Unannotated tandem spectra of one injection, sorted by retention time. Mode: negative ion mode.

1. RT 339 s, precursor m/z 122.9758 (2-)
122.9759 (100), 79.9571 (57), 94.9808 (53), 64.9698 (2)

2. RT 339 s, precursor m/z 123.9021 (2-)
123.9022 (100), 79.9571 (2), 80.9565 (1), 95.9802 (1), 94.9808 (1), 95.9842 (1), 74.0999 (1)

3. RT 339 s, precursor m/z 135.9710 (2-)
135.9711 (100), 109.9421 (15), 80.9649 (7), 105.9605 (1)

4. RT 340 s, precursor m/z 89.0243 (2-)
89.0243 (100), 84.0151 (2), 98.7824 (2), 94.3760 (2), 56.2854 (2), 72.8141 (2), 79.9660 (2), 66.5616 (2), 60.1588 (2), 53.2353 (2), 53.8701 (2), 52.7920 (1)

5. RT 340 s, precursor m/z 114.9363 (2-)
71.0499 (100), 114.9362 (64), 97.0295 (15), 97.9314 (8), 71.0135 (3)

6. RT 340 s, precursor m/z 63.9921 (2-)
63.9921 (100), 63.9620 (3)

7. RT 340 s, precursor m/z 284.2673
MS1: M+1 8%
284.2678 (100), 202.1089 (1), 206.8313 (1), 210.1085 (1), 149.1230 (1), 91.9435 (1), 155.9581 (1), 135.1629 (1), 58.0882 (1)

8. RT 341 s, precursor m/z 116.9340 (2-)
99.9258 (100)

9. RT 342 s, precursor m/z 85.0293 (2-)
85.0293 (100), 68.9559 (1), 74.2059 (1), 88.5560 (1), 59.3663 (1), 88.4578 (1), 66.3854 (1), 72.4674 (1), 97.7686 (1), 70.7767 (1), 61.0506 (1), 71.0992 (1), 64.9689 (1), 57.0571 (1)

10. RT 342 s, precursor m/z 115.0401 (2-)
71.0499 (100), 115.0401 (65), 97.0295 (13), 97.9314 (6), 71.0135 (3)

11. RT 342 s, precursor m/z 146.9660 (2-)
61.9879 (100), 146.9660 (3)

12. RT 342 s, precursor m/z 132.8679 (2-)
132.8680 (100), 115.0036 (1), 75.0084 (1), 111.3045 (1), 147.9635 (1), 85.0293 (1), 137.4775 (1), 127.0510 (1), 97.1319 (1), 59.0230 (1), 123.3237 (1), 65.2447 (1), 59.5672 (1), 52.5710 (1)

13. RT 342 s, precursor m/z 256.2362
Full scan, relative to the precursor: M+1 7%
256.2365 (100), 104.1353 (1), 176.0389 (1), 178.0035 (1), 130.8345 (1), 166.2089 (1), 65.0138 (1), 168.8100 (1), 177.8496 (1)

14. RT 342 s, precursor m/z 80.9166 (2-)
80.9166 (100), 80.9650 (8)

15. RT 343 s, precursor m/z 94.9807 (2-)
94.9808 (100), 79.9571 (30), 76.9697 (9), 83.2382 (1), 108.8535 (1), 80.1161 (1), 69.0863 (1), 57.3853 (1), 89.3561 (1), 93.1954 (1), 77.6272 (1), 55.2230 (1), 50.3981 (1)

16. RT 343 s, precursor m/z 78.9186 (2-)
78.9186 (100), 63.9619 (5)

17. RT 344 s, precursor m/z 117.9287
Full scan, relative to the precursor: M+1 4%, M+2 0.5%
117.9288 (100), 100.9260 (10)

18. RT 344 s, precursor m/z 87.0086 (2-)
87.0086 (100), 91.6330 (10), 61.6027 (7), 71.9791 (6), 73.3294 (6)

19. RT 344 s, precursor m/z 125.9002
125.8999 (100), 56.9798 (1), 57.9751 (1)

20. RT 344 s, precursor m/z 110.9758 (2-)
110.9758 (100), 79.9571 (10), 95.9522 (3), 91.6327 (1), 80.9650 (1)

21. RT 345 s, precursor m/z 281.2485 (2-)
281.2487 (100), 71.6742 (1), 212.7408 (1), 141.8264 (1), 203.9214 (1), 91.6326 (1), 93.8471 (1), 53.0496 (1), 195.1555 (1), 98.4388 (1), 97.0030 (1), 102.2574 (1), 80.3697 (1), 169.0525 (1)

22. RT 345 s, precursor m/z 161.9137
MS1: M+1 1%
115.9208 (100), 161.9138 (29), 117.0351 (2)

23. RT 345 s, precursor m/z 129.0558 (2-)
85.0293 (100), 129.0559 (8)

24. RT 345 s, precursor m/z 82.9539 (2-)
82.9539 (100), 66.9588 (4), 91.6335 (1)

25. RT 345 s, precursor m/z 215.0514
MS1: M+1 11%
215.0516 (100), 114.9366 (2), 197.8565 (1), 91.9483 (1), 206.1179 (1), 108.0705 (1), 75.0031 (1), 81.9207 (1), 65.0490 (1), 53.0691 (1)

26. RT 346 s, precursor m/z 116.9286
116.9286 (100), 99.9258 (11)

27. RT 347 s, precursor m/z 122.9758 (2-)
122.9759 (100), 79.9571 (53), 94.9808 (49), 64.9698 (2), 59.0133 (1)

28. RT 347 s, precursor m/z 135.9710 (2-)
135.9711 (100), 109.9420 (11), 80.9649 (7), 105.9604 (2)

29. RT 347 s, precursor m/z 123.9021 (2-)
123.9022 (100), 79.9571 (2), 94.9809 (1), 95.9842 (1)

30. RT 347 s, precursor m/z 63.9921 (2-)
63.9921 (100), 63.9620 (2)

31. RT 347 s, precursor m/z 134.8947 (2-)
134.8948 (100), 125.8327 (1), 82.8045 (1), 99.9258 (1), 143.6385 (1), 78.0300 (1), 106.8758 (1), 81.5411 (1), 98.0876 (1), 130.8784 (1), 74.8530 (1), 104.4071 (1), 52.9464 (1), 62.3223 (1)

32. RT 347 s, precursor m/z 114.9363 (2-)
114.9366 (100), 71.0499 (74), 97.0295 (10), 97.9313 (4), 71.0135 (2)

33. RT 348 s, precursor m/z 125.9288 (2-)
125.8999 (100), 125.9289 (23)

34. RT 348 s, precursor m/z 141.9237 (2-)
99.9258 (100), 109.9340 (66), 141.9239 (39), 163.4536 (3), 75.4551 (3), 59.0133 (3), 128.9740 (3), 152.4250 (3), 128.8698 (3), 63.9440 (3), 86.7915 (3), 60.0982 (2), 55.7472 (2), 80.0573 (2)

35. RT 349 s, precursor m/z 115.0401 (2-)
71.0499 (100), 115.0402 (63), 97.0295 (15), 97.9314 (6), 69.0342 (2), 71.0135 (2)

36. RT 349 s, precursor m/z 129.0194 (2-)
85.0293 (100), 129.0195 (11)

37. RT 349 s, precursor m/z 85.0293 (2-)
85.0293 (100), 68.9559 (2), 81.0429 (1), 104.8211 (1), 81.0345 (1), 71.1011 (1), 97.0360 (1), 96.3409 (1), 65.0947 (1)

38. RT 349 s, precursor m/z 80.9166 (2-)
80.9166 (100), 80.9649 (1)

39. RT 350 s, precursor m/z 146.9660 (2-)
61.9879 (100)

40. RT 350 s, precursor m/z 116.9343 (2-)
99.9259 (100)

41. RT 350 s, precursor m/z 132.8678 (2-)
132.8680 (100), 149.0566 (2), 85.0292 (2), 152.9769 (2), 91.6323 (2), 135.1331 (2), 92.2349 (2), 111.4321 (2), 60.3346 (1), 88.5711 (1), 88.3355 (1), 69.2618 (1), 64.3087 (1)

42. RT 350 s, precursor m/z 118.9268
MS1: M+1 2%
118.9270 (100), 101.9242 (7)

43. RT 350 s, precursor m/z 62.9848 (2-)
62.9849 (100), 62.9921 (31)

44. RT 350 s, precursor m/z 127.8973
127.8975 (100), 103.3043 (2), 75.4287 (2), 52.0496 (2), 60.5695 (2), 72.1326 (2), 67.3260 (2)

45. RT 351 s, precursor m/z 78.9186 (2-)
78.9186 (100)

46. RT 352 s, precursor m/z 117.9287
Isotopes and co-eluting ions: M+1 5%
117.9288 (100), 100.9260 (10)

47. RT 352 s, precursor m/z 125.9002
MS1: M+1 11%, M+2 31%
125.8999 (100), 56.9798 (1)

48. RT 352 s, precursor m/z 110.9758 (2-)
110.9758 (100), 79.9571 (8), 95.9521 (1), 91.6328 (1), 80.9650 (1), 129.1749 (1)

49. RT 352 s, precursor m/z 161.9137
115.9208 (100), 161.9138 (37)

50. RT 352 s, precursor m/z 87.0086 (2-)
87.0086 (100), 91.6316 (38), 91.6341 (31), 80.3446 (15), 97.6239 (14), 60.2006 (13), 51.6893 (13)

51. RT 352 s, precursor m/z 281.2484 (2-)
281.2486 (100), 145.3290 (2), 236.8008 (2), 225.4337 (2), 118.6407 (2), 180.0596 (1), 122.2700 (1), 231.5998 (1), 91.6316 (1), 146.1553 (1), 89.5709 (1), 82.7486 (1), 184.2303 (1), 65.1284 (1)

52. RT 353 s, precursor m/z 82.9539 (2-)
82.9539 (100), 66.9587 (4), 91.6344 (1), 77.7445 (1), 99.3545 (1), 85.4533 (1), 56.2781 (1), 62.0337 (1), 64.1854 (1), 55.6708 (1), 61.0778 (1), 51.0689 (1), 51.4168 (1)

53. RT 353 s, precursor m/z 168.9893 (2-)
168.9897 (100), 132.8681 (8), 188.2234 (8), 145.1852 (8), 87.2489 (8), 83.4980 (7), 150.9612 (7), 87.8523 (7), 155.8604 (7), 134.4752 (6), 103.8226 (6), 82.5281 (6), 96.0313 (6), 102.2923 (6)

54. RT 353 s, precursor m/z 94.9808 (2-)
94.9808 (100), 79.9571 (25), 74.2986 (1), 96.6841 (1), 86.5623 (1), 65.9901 (1), 83.8362 (1), 101.2880 (1), 70.3519 (1), 83.5259 (1), 62.0191 (1), 54.0011 (1), 50.1114 (1), 54.0382 (1)

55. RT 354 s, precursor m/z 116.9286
116.9287 (100), 99.9258 (11)

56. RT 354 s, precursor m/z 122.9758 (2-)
122.9759 (100), 79.9571 (56), 94.9808 (53), 64.9698 (2), 59.0133 (1)

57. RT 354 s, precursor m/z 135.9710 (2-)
135.9711 (100), 109.9421 (7), 80.9650 (7), 105.9604 (2)

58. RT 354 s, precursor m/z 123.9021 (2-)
123.9022 (100), 79.9571 (2), 95.9842 (2), 80.9565 (1), 95.9802 (1), 94.9808 (1)

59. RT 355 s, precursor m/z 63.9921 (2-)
63.9921 (100), 63.9620 (1)

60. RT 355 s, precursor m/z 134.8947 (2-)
134.8948 (100), 118.4095 (1), 116.6089 (1), 95.9637 (1), 141.7634 (1), 114.7144 (1), 128.4897 (1), 81.9643 (1), 111.4066 (1), 72.9478 (1), 129.3386 (1), 139.7363 (1), 91.0604 (1), 81.0449 (1)

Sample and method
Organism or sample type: Mus musculus
Instrument: Thermo Exactive Plus Orbitrap
Study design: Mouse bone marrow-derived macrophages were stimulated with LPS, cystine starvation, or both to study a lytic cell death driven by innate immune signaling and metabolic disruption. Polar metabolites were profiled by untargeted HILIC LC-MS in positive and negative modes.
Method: HILIC, negative mode
Treatment: medium control (no LPS, complete medium)
Genotype: wild type
Time: 9 h
Material: bone marrow-derived macrophages
Study: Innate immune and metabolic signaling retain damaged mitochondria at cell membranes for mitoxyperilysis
